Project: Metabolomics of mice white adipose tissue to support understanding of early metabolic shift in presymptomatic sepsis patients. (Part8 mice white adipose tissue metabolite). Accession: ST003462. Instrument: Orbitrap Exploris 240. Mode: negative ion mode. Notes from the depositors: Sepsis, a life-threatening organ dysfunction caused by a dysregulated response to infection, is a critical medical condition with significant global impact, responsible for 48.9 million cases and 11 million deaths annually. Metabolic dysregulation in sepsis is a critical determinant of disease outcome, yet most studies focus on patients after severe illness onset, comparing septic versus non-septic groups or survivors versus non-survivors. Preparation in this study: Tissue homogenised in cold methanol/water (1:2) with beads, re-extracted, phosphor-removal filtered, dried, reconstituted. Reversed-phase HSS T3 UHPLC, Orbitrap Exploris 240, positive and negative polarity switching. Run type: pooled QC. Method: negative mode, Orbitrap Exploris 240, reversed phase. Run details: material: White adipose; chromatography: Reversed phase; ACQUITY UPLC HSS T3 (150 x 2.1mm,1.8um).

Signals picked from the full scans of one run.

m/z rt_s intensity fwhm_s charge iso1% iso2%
384.874 877 4.8e4 14 - - -
556.720 877 4.1e4 12 - - -
766.694 877 3.7e4 7 - - -
451.808 877 3.6e4 30 - - -
190.923 877 3.3e4 4 - - -
102.934 877 8.0e4 7 - - -
173.876 877 3.5e4 21 - - -
158.893 877 3.4e4 22 - - -
463.890 878 4.3e4 20 - - -
155.897 878 4.1e4 23 - - -
526.810 878 3.6e4 6 - - -
624.707 879 4.6e4 28 - - -
474.781 879 4.3e4 47 - - -
488.779 879 3.8e4 8 - - -
262.858 879 3.4e4 5 - - -
308.864 879 3.3e4 9 - - -
289.895 879 4.8e4 193 - - -
214.926 879 3.3e4 8 - - -
483.792 879 3.2e4 5 - - -
468.817 880 3.9e4 17 - - -
159.887 880 3.4e4 8 - - -
147.939 881 4.6e4 8 - - -
466.795 881 3.6e4 14 - - -
522.777 881 3.9e4 9 - - -
136.872 881 3.7e4 5 - - -
136.906 881 3.5e4 18 - - -
180.919 881 3.4e4 9 - - -
321.872 881 3.4e4 3 - - -
219.951 882 1.2e5 24 - - -
89.941 882 4.2e4 20 - - -
325.907 883 3.8e4 16 - - -
257.920 883 3.7e4 8 - - -
141.936 883 3.3e4 10 - - -
367.877 883 3.4e4 19 - - -
766.694 884 3.5e4 5 - - -
327.906 884 3.5e4 11 - - -
209.919 885 3.6e4 12 - - -
340.203 885 3.4e4 5 - - -
206.855 885 3.6e4 26 - - -
237.959 885 3.3e4 6 - - -
517.779 885 3.3e4 6 - - -
123.911 885 3.2e4 6 - - -
102.934 886 6.9e4 6 - - -
304.915 886 5.4e4 6 - - -
355.850 886 3.6e4 11 - - -
860.678 886 3.5e4 9 - - -
202.929 887 4.9e4 11 - - -
271.874 887 3.7e4 22 - - -
748.725 887 3.6e4 12 - - -
176.949 887 3.5e4 16 - - -
544.818 887 3.5e4 13 - - -
561.865 887 4.0e4 8 - - -
305.870 887 3.5e4 13 - - -
343.893 887 3.3e4 14 - - -
669.749 888 4.0e4 27 - - -
616.768 888 3.8e4 9 - - -
203.074 888 3.5e4 14 - - -
172.830 888 3.3e4 7 - - -
319.890 889 4.3e4 8 - - -
673.742 889 4.1e4 28 - - -
519.779 889 4.0e4 21 - - -
186.888 889 4.0e4 6 - - -
117.000 889 3.9e4 9 - - -
482.811 889 3.9e4 13 - - -
244.884 889 3.1e4 5 - - -
218.869 889 3.7e4 4 - - -
214.880 890 3.5e4 16 - - -
248.922 890 3.4e4 4 - - -
165.894 891 3.9e4 5 - - -
306.924 891 3.8e4 9 - - -
235.827 891 3.4e4 10 - - -
131.944 891 3.1e4 10 - - -
450.842 891 3.4e4 7 - - -
166.994 893 4.4e4 16 - - -
149.004 893 4.3e4 51 - - -
437.814 893 3.5e4 16 - - -
452.923 894 4.3e4 6 - - -
745.049 894 4.2e4 3 - - -
744.048 894 3.9e4 7 - - -
204.974 894 3.5e4 11 - - -
248.922 894 3.3e4 4 - - -
327.906 894 3.3e4 5 - - -
594.838 894 3.2e4 10 - - -
333.865 895 3.7e4 3 - - -
755.077 895 5.1e4 5 1 57 -
746.045 895 3.7e4 5 - - -
488.778 897 3.4e4 3 - - -
143.914 897 3.2e4 3 - - -
